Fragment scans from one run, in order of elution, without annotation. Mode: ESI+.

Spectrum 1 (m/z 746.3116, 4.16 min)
mz <- c(177.0315, 184.0758, 210.1158, 237.0976, 238.1126, 250.9335, 253.0995, 255.1042, 267.1197, 281.1342, 290.1357, 292.0538, 297.1255, 298.1284, 299.1328, 328.1078, 385.8166, 406.1546, 422.1834, 428.1371, 435.2092, 454.7922, 470.9263, 495.2065, 523.2349, 550.3356, 583.2551, 584.2629, 616.7344, 637.2875, 641.8616, 664.0398, 690.5765, 706.3444, 714.9714, 746.3038)
intensity <- c(8, 7, 9, 10, 9, 7, 11, 6, 15, 6, 6, 6, 56, 18, 7, 9, 7, 6, 8, 7, 7, 6, 7, 6, 10, 8, 100, 32, 6, 7, 10, 8, 8, 7, 6, 25)

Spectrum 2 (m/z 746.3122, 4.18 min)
mz <- c(133.0497, 180.0807, 216.1448, 234.9431, 247.9481, 253.1185, 297.1252, 298.1272, 304.0693, 325.1026, 329.1620, 343.1738, 380.1967, 382.2540, 388.1613, 409.3953, 422.9915, 445.9718, 462.0955, 500.1581, 503.5746, 556.2651, 558.8805, 582.4988, 583.2545, 584.2533, 585.2495, 585.2769, 622.1996, 622.9748, 634.5294, 640.9829, 656.4252, 724.6415, 735.7546, 746.3156)
intensity <- c(8, 8, 8, 11, 11, 9, 85, 13, 9, 8, 8, 8, 10, 12, 12, 9, 8, 8, 10, 8, 9, 13, 11, 9, 100, 21, 10, 10, 8, 13, 9, 11, 9, 10, 9, 55)

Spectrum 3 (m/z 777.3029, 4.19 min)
mz <- c(199.0219, 216.0921, 259.1361, 299.1386, 300.1410, 303.1363, 304.0711, 349.0850, 349.9807, 356.8537, 398.9627, 405.2085, 430.8330, 475.1741, 479.1794, 495.1319, 507.1409, 516.5036, 519.6153, 526.2342, 549.9978, 551.6902, 564.4304, 586.2474, 596.5337, 601.2097, 601.2822, 602.2698, 616.0626, 665.8713, 668.6049, 740.3046, 763.2576, 768.3986, 774.6255, 777.2914)
intensity <- c(9, 6, 7, 100, 27, 25, 5, 5, 5, 4, 5, 5, 5, 16, 5, 5, 6, 5, 6, 6, 6, 5, 5, 5, 5, 7, 11, 12, 6, 6, 6, 5, 5, 8, 6, 6)

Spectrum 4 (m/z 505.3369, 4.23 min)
mz <- c(84.0793, 116.0705, 135.1206, 162.1108, 163.0291, 181.0995, 221.1038, 253.1360, 262.0575, 274.1937, 321.9176, 323.0923, 328.8672, 357.1377, 373.1423, 373.2519, 374.0510, 378.0769, 385.1301, 389.2805, 397.0440, 403.0043, 404.0456, 412.0056, 424.1652, 425.8837, 428.8411, 440.1797, 441.1622, 442.8790, 458.9793, 461.9215, 476.9831, 483.1481, 486.1397, 505.3353)
intensity <- c(6, 7, 7, 7, 7, 9, 9, 7, 6, 8, 6, 6, 6, 6, 5, 5, 9, 8, 6, 7, 6, 8, 7, 6, 6, 9, 7, 7, 8, 6, 6, 6, 13, 7, 6, 100)

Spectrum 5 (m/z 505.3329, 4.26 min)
mz <- c(176.9766, 193.1187, 195.1263, 245.0593, 247.1057, 258.9681, 259.1473, 291.0761, 328.7659, 329.1141, 335.9568, 337.2267, 360.0204, 363.3768, 379.1148, 392.1925, 410.0276, 411.0719, 416.1539, 423.9804, 425.9897, 427.0516, 439.0841, 453.8936, 459.2685, 459.4883, 462.4576, 463.0073, 463.6930, 464.0981, 467.0543, 480.0414, 485.7635, 487.1796, 497.2429, 505.3332)
intensity <- c(4, 6, 3, 3, 4, 4, 6, 4, 4, 5, 4, 4, 5, 4, 4, 4, 5, 4, 4, 5, 5, 5, 4, 4, 4, 5, 4, 4, 4, 5, 4, 6, 5, 4, 5, 100)

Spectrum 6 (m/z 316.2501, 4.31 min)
mz <- c(85.0283, 85.0998, 102.9770, 113.0245, 118.0003, 149.0607, 152.8930, 155.1441, 156.1454, 181.0149, 185.0072, 187.0777, 209.9267, 227.1148, 238.0949, 238.9073, 245.0690, 247.0451, 255.1546, 257.1750, 258.1214, 271.0203, 272.1089, 277.1482, 282.2298, 290.1241, 290.9543, 293.1302, 297.9328, 304.1610, 314.2403, 316.2486)
intensity <- c(22, 3, 4, 3, 3, 17, 4, 3, 3, 4, 3, 3, 2, 3, 3, 3, 3, 2, 3, 14, 4, 3, 5, 2, 4, 4, 3, 3, 2, 2, 7, 100)

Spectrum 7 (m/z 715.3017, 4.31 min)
mz <- c(113.1008, 132.0738, 157.1068, 193.0906, 206.9251, 216.0008, 227.1221, 238.1087, 285.1302, 297.1247, 298.1237, 299.1505, 302.8341, 324.7508, 343.1732, 373.9829, 374.0548, 436.1831, 465.1983, 491.3063, 524.8237, 537.2982, 550.8039, 583.2546, 584.2574, 585.2601, 595.9399, 598.3370, 616.3011, 638.0768, 646.4669, 656.5054, 667.3321, 711.4805, 713.3096, 715.2910)
intensity <- c(7, 7, 6, 7, 7, 6, 6, 9, 6, 44, 16, 6, 6, 8, 8, 6, 6, 6, 11, 8, 7, 6, 6, 100, 22, 17, 8, 6, 6, 7, 6, 7, 11, 6, 6, 27)

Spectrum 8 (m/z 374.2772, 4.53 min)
mz <- c(119.0847, 131.0868, 133.1011, 145.1022, 147.1166, 159.1177, 161.1320, 171.1174, 173.1319, 183.1183, 185.1340, 187.1466, 197.1328, 199.1485, 211.1491, 213.1631, 225.1627, 227.1417, 227.1806, 239.1805, 240.1811, 245.1527, 247.1666, 254.2017, 255.2076, 273.1865, 337.2549, 355.2643, 356.2669, 357.2724, 374.2784)
intensity <- c(3, 3, 3, 6, 3, 7, 3, 2, 2, 3, 4, 2, 2, 6, 2, 6, 3, 3, 6, 10, 2, 7, 3, 5, 3, 3, 6, 100, 29, 3, 9)

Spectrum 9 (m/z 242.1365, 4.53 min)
mz <- c(107.0894, 119.0927, 135.1159, 142.0489, 145.1029, 147.1220, 153.0650, 156.9821, 170.0781, 171.0297, 173.1251, 179.0242, 179.0839, 183.0848, 190.0891, 197.0990, 200.1053, 203.0582, 203.1037, 206.1131, 211.0608, 211.1198, 224.1272, 225.0917, 225.1349, 233.0994, 233.1324, 235.0841, 237.0388, 242.1356)
intensity <- c(6, 6, 5, 6, 9, 7, 7, 7, 5, 6, 6, 5, 7, 6, 6, 8, 6, 6, 8, 14, 5, 6, 75, 6, 6, 11, 100, 10, 7, 72)

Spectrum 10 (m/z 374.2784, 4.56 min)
mz <- c(107.0859, 119.0840, 121.1000, 145.1023, 147.1169, 159.1181, 161.1338, 169.1052, 171.1152, 173.1308, 185.1337, 197.1340, 199.1483, 213.1621, 227.1427, 227.1803, 239.1809, 245.1534, 247.1685, 254.2038, 255.2092, 273.1867, 274.1889, 319.2403, 337.2525, 338.2574, 355.2648, 356.2684, 357.2705, 374.2771)
intensity <- c(2, 3, 2, 5, 2, 5, 3, 2, 2, 2, 5, 3, 4, 6, 3, 2, 8, 7, 2, 4, 3, 4, 2, 2, 6, 3, 100, 27, 3, 8)

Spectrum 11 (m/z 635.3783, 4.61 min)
mz <- c(120.0766, 140.0756, 162.9183, 173.1059, 181.0108, 189.0973, 190.0499, 199.0151, 205.1499, 225.1097, 303.2843, 318.9478, 321.1918, 327.0268, 354.1682, 400.0793, 441.5305, 457.0167, 459.3453, 460.2873, 460.3587, 461.3479, 463.7322, 470.1475, 494.2399, 502.3263, 503.0292, 515.2513, 526.1833, 542.3005, 545.9034, 553.7275, 574.2898, 587.4808, 591.2793, 599.1595)
intensity <- c(10, 8, 10, 11, 9, 7, 10, 14, 9, 11, 9, 6, 8, 6, 10, 8, 8, 7, 100, 7, 13, 6, 7, 7, 11, 12, 8, 7, 8, 9, 7, 7, 7, 12, 9, 7)

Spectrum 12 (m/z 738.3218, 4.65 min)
mz <- c(119.9559, 133.1009, 147.1154, 159.1141, 165.2106, 171.1189, 189.1678, 190.9881, 205.2024, 208.9977, 226.9659, 232.9639, 232.9969, 246.9483, 259.2418, 285.2566, 312.9492, 348.9232, 348.9750, 349.1547, 367.3356, 385.0880, 434.1169, 529.2050, 570.0270, 654.1539, 697.2878, 698.2986, 699.2929, 700.4025, 714.2899, 715.3049, 716.3035, 720.4423, 733.3209, 734.3189)
intensity <- c(10, 19, 11, 10, 12, 11, 13, 18, 10, 11, 11, 14, 17, 10, 10, 10, 33, 15, 33, 11, 49, 14, 14, 11, 11, 11, 100, 32, 11, 10, 11, 50, 32, 12, 25, 25)

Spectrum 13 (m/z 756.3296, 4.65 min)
mz <- c(141.0182, 159.0025, 164.9090, 194.0924, 208.1026, 210.1144, 214.9522, 236.9155, 270.1293, 292.9300, 297.1238, 299.1371, 300.9149, 330.8713, 330.9645, 339.1295, 409.7069, 409.8499, 413.0064, 437.1996, 506.2442, 509.2154, 543.6265, 551.6432, 583.2538, 584.2230, 584.2646, 585.2681, 591.2792, 617.7510, 627.2443, 663.0532, 686.2814, 707.0669, 733.3200, 738.3519)
intensity <- c(8, 8, 8, 8, 8, 8, 8, 9, 9, 8, 84, 18, 8, 8, 10, 9, 10, 10, 8, 13, 9, 19, 11, 9, 100, 9, 18, 14, 8, 9, 8, 12, 8, 8, 11, 8)

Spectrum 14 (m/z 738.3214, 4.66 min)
mz <- c(147.1064, 149.1352, 154.9314, 170.9885, 172.9805, 173.1302, 190.9908, 215.1748, 216.1732, 250.9618, 306.9688, 312.9559, 313.1429, 330.9513, 348.9729, 350.9779, 367.3383, 381.1046, 387.2653, 573.7336, 583.2656, 603.6432, 622.2268, 697.2974, 698.2953, 698.3307, 699.2993, 699.5584, 700.2961, 715.3027, 716.2900, 717.2811, 718.3120, 733.3125, 734.3290, 738.3260)
intensity <- c(9, 13, 9, 15, 18, 13, 17, 19, 9, 17, 9, 20, 9, 12, 57, 14, 25, 10, 10, 13, 12, 10, 10, 100, 40, 18, 10, 10, 9, 56, 22, 30, 11, 43, 12, 30)

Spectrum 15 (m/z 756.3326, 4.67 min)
mz <- c(83.0208, 113.1340, 133.1018, 181.1273, 194.0909, 248.8249, 250.9722, 279.1038, 297.1232, 298.1251, 310.9109, 312.9548, 364.9377, 367.2976, 376.0370, 382.0048, 437.1886, 459.1430, 495.2201, 509.8571, 510.5139, 537.2429, 539.2345, 556.5557, 583.2587, 584.2629, 596.8682, 617.0991, 620.8625, 621.6970, 623.1016, 640.9162, 644.0900, 697.2993, 698.2975, 730.7578)
intensity <- c(8, 8, 8, 8, 8, 8, 7, 8, 32, 14, 8, 13, 8, 10, 8, 8, 11, 8, 7, 8, 8, 10, 7, 9, 100, 38, 7, 7, 9, 9, 7, 9, 7, 10, 8, 7)

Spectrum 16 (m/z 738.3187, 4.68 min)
mz <- c(111.1183, 119.0776, 147.1168, 154.9391, 185.1336, 219.0031, 232.9679, 232.9973, 241.1983, 244.9554, 255.2047, 271.2608, 294.9423, 303.1411, 312.9542, 330.9697, 339.2275, 348.9747, 349.9772, 364.9237, 366.9893, 367.3391, 368.3439, 407.0529, 441.3052, 539.1948, 572.8176, 654.4330, 697.2907, 698.2901, 699.0690, 699.2957, 715.3022, 716.3038, 733.3104, 734.3157)
intensity <- c(11, 11, 34, 13, 13, 11, 11, 13, 12, 11, 11, 11, 24, 11, 18, 43, 11, 84, 29, 11, 19, 62, 24, 11, 12, 15, 12, 12, 100, 63, 11, 30, 76, 52, 81, 15)

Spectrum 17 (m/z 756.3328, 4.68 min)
mz <- c(141.0989, 157.1019, 188.1478, 201.1706, 211.0842, 214.9848, 225.0790, 241.1886, 250.9152, 254.0914, 271.1114, 279.1185, 297.1227, 329.8458, 348.9783, 358.4112, 367.3306, 369.0136, 383.3572, 390.1114, 395.8665, 414.0564, 423.1798, 433.0403, 449.2383, 467.0033, 506.1939, 537.2728, 552.4855, 575.0522, 583.2551, 584.2482, 648.8895, 696.1625, 697.5377, 713.2613)
intensity <- c(11, 10, 10, 9, 8, 8, 8, 9, 9, 8, 13, 24, 65, 8, 9, 8, 14, 10, 10, 10, 11, 11, 11, 11, 8, 8, 9, 9, 11, 9, 100, 31, 9, 9, 10, 15)

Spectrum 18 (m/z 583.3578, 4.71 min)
mz <- c(131.0620, 159.1180, 161.1343, 166.7901, 187.1211, 196.1087, 199.0219, 200.0197, 202.9731, 217.0297, 236.0994, 237.1080, 274.2834, 297.1213, 298.1280, 299.1414, 300.1226, 314.0518, 321.0349, 323.0934, 330.1590, 344.9174, 361.8484, 402.6999, 423.5012, 451.2210, 477.0091, 478.5455, 524.9244, 530.0579, 532.3115, 538.1385, 549.7494, 556.9794, 567.0671, 583.3610)
intensity <- c(11, 14, 10, 11, 11, 14, 55, 12, 10, 24, 13, 10, 11, 52, 19, 19, 14, 13, 14, 12, 11, 15, 14, 12, 11, 15, 14, 16, 14, 14, 14, 12, 11, 14, 14, 100)

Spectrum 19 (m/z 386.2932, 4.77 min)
mz <- c(85.0288, 85.1016, 109.1064, 135.1186, 141.0525, 145.0519, 146.1131, 148.0827, 149.1347, 161.1348, 203.1878, 206.9444, 209.0123, 230.0269, 256.2250, 272.9860, 283.9465, 307.0938, 314.2100, 320.2177, 335.1686, 341.1747, 345.0831, 346.6528, 351.0163, 361.6759, 363.1120, 364.1864, 366.8680, 367.2213, 367.3337, 368.3418, 377.0063, 378.1710, 384.2805, 386.2928)
intensity <- c(12, 4, 9, 8, 7, 4, 5, 4, 6, 5, 7, 5, 5, 7, 6, 6, 4, 6, 5, 5, 5, 4, 5, 4, 5, 5, 4, 5, 5, 5, 12, 8, 5, 4, 6, 100)

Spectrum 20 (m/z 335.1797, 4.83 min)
mz <- c(81.0713, 116.9894, 120.9953, 158.9232, 161.1379, 166.8635, 181.9439, 186.9191, 190.9832, 200.9918, 201.1672, 209.0011, 216.0188, 216.9433, 220.9334, 266.0060, 275.0799, 283.1095, 292.9631, 303.1995, 310.0002, 311.2417, 312.9034, 313.2083, 314.9569, 325.6668, 331.2161, 333.0102, 333.1938)
intensity <- c(45, 71, 45, 43, 43, 49, 100, 47, 41, 96, 71, 47, 39, 41, 43, 43, 45, 37, 41, 61, 57, 47, 57, 43, 35, 49, 94, 53, 65)

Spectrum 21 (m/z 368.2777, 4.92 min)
mz <- c(79.0516, 80.9490, 81.0728, 85.0281, 88.0407, 95.0876, 119.0870, 120.9791, 144.1057, 158.0521, 172.9543, 180.9814, 189.1619, 215.0149, 230.9686, 238.0095, 239.0687, 249.1121, 255.2050, 257.1086, 265.1360, 268.1359, 273.1423, 311.9505, 312.9508, 318.0227, 325.2115, 335.6665, 343.1845, 352.1110, 352.1946, 355.9447, 358.1238, 366.1351, 366.2001, 368.2830)
intensity <- c(8, 7, 7, 11, 4, 10, 5, 5, 4, 5, 9, 4, 12, 4, 9, 8, 7, 6, 4, 7, 7, 7, 7, 7, 9, 6, 6, 8, 8, 7, 7, 6, 12, 4, 5, 100)

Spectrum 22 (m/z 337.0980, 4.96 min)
mz <- c(121.1006, 130.9815, 135.1121, 154.9628, 175.9791, 186.1026, 192.0139, 196.0462, 229.0440, 230.1181, 242.0567, 243.0968, 244.1642, 260.8997, 264.0657, 265.1400, 285.1095, 293.1169, 293.2153, 295.0262, 308.9179, 309.0141, 313.1995, 317.1804, 330.9165, 331.2154, 335.2335)
intensity <- c(62, 58, 62, 58, 50, 62, 55, 45, 55, 42, 50, 83, 80, 70, 40, 60, 72, 62, 60, 100, 53, 53, 88, 42, 53, 83, 93)

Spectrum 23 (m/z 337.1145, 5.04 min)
mz <- c(80.9495, 85.0322, 97.0596, 110.9763, 125.9858, 147.0038, 186.9959, 202.8454, 206.0282, 213.9550, 219.1529, 234.9281, 252.9830, 259.0214, 261.0588, 278.0522, 285.0796, 293.0198, 293.1204, 302.0292, 303.0349, 305.0463, 311.8869, 312.0224, 312.9164, 313.1726, 315.8932, 334.0223, 335.2151)
intensity <- c(42, 40, 53, 62, 42, 100, 53, 42, 38, 38, 43, 32, 53, 38, 47, 42, 60, 47, 30, 58, 45, 42, 34, 49, 32, 45, 30, 49, 64)

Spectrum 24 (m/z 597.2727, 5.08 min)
mz <- c(111.1194, 255.0882, 264.0952, 268.9965, 279.1064, 285.8611, 288.9027, 295.1526, 299.1603, 311.1411, 312.1310, 329.1518, 337.2859, 364.0712, 405.8976, 409.1305, 455.2466, 465.2327, 475.1604, 480.5611, 481.0279, 481.9838, 483.2131, 483.9020, 499.1032, 506.1316, 530.9409, 535.3860, 536.7213, 553.5509, 554.0162, 555.2250, 557.9506, 561.9661, 573.0242, 597.2695)
intensity <- c(9, 10, 12, 10, 11, 11, 11, 15, 16, 11, 14, 10, 13, 9, 14, 10, 10, 11, 10, 10, 9, 11, 9, 13, 10, 13, 10, 10, 9, 9, 10, 11, 10, 9, 9, 100)

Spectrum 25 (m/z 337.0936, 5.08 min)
mz <- c(154.9404, 159.0110, 162.0645, 185.0152, 214.9553, 228.0012, 238.8704, 245.1055, 251.0729, 258.0242, 266.1389, 268.8714, 275.0921, 279.1310, 281.0897, 286.0332, 287.9241, 292.0102, 294.0651, 298.9258, 301.1193, 312.1071, 312.9063, 331.2177, 332.2139, 333.8864, 335.1892, 335.2242, 335.2636)
intensity <- c(49, 49, 46, 68, 61, 61, 49, 49, 78, 39, 44, 66, 68, 80, 44, 93, 49, 73, 71, 59, 44, 44, 44, 88, 68, 44, 100, 44, 46)

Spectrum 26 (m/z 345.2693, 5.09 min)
mz <- c(84.9582, 85.0275, 86.0288, 87.0370, 105.0338, 119.9617, 123.0797, 133.0989, 150.0424, 150.8870, 161.0135, 165.0805, 201.0218, 209.0181, 217.1315, 233.9036, 243.0741, 267.0571, 285.2037, 290.1577, 301.0774, 306.0611, 307.0125, 308.9911, 311.7270, 313.0281, 314.0329, 325.2722, 326.9867, 341.0424, 341.2491, 343.1302, 343.2624)
intensity <- c(25, 100, 48, 38, 25, 26, 19, 23, 19, 22, 20, 22, 24, 18, 22, 28, 24, 19, 86, 16, 24, 19, 26, 28, 19, 16, 27, 38, 22, 21, 21, 26, 17)

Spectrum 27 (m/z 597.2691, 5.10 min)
mz <- c(85.0640, 90.9800, 121.0995, 225.1019, 237.1068, 244.9602, 260.1175, 271.1469, 297.1257, 298.1256, 303.8741, 311.1427, 311.1749, 312.1439, 313.1350, 313.9498, 326.1682, 329.1959, 357.1961, 418.1451, 441.1959, 461.2333, 464.6802, 471.1046, 475.1728, 494.7535, 532.4718, 533.1774, 537.4037, 547.3843, 558.1706, 561.9852, 580.7710, 594.3564, 595.6503, 597.2734)
intensity <- c(6, 7, 6, 8, 16, 7, 6, 9, 30, 11, 6, 21, 7, 22, 9, 9, 6, 5, 5, 7, 9, 7, 6, 6, 6, 6, 8, 6, 6, 7, 7, 6, 6, 6, 6, 100)

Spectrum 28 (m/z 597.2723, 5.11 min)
mz <- c(136.9193, 209.1084, 215.1164, 217.9329, 233.0395, 248.1442, 252.7278, 253.1029, 269.1142, 282.1305, 297.1236, 298.1252, 298.2812, 299.1356, 310.9447, 311.1430, 313.1539, 314.1514, 330.1608, 339.8785, 370.1945, 374.1515, 390.1926, 407.2119, 419.1926, 449.2373, 475.1877, 480.2100, 488.8087, 554.9662, 558.9725, 559.0153, 568.5710, 579.2636, 580.0497, 597.2729)
intensity <- c(3, 4, 3, 3, 3, 3, 3, 4, 4, 3, 25, 8, 3, 5, 3, 27, 5, 3, 6, 4, 3, 3, 4, 3, 3, 7, 3, 3, 3, 4, 3, 3, 3, 5, 4, 100)

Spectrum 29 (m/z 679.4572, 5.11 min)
mz <- c(116.9942, 164.9880, 185.0766, 207.9791, 234.0698, 308.7773, 311.1419, 326.8782, 333.0933, 338.1157, 353.3763, 373.0178, 376.9807, 398.1511, 436.0022, 454.2673, 469.0648, 469.1531, 487.2555, 501.4754, 505.3401, 514.1044, 534.9998, 545.1462, 548.9886, 584.1359, 585.3789, 585.5427, 597.2756, 616.8786, 638.8235, 638.9789, 663.4170, 676.0208, 677.3114, 679.4623)
intensity <- c(8, 9, 7, 14, 8, 10, 12, 7, 8, 8, 10, 7, 8, 9, 10, 11, 7, 8, 10, 8, 8, 13, 8, 11, 8, 10, 7, 8, 12, 9, 8, 10, 10, 10, 11, 100)

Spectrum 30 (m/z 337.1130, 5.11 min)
mz <- c(99.9881, 111.0804, 133.0652, 135.0834, 145.0112, 146.0177, 219.0191, 246.2336, 257.2635, 259.9589, 260.0583, 272.9084, 277.8951, 282.1658, 287.0114, 291.1201, 292.9141, 302.1591, 320.9899, 321.3015, 331.2142, 333.2560, 335.1859, 335.2128)
intensity <- c(37, 54, 30, 59, 39, 50, 46, 48, 35, 41, 31, 41, 33, 61, 43, 43, 52, 50, 46, 46, 100, 52, 31, 35)

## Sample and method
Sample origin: Homo sapiens
Acquired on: impact
Preparation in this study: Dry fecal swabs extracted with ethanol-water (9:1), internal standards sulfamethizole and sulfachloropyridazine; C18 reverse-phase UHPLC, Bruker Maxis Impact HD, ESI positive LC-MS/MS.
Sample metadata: method: C18 reverse phase, ESI positive, Maxis Impact HD; clinical group: healthy; material: feces; time: day 24; extract: ethanol-water (9:1)
Data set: Malawi Legume Study
Repository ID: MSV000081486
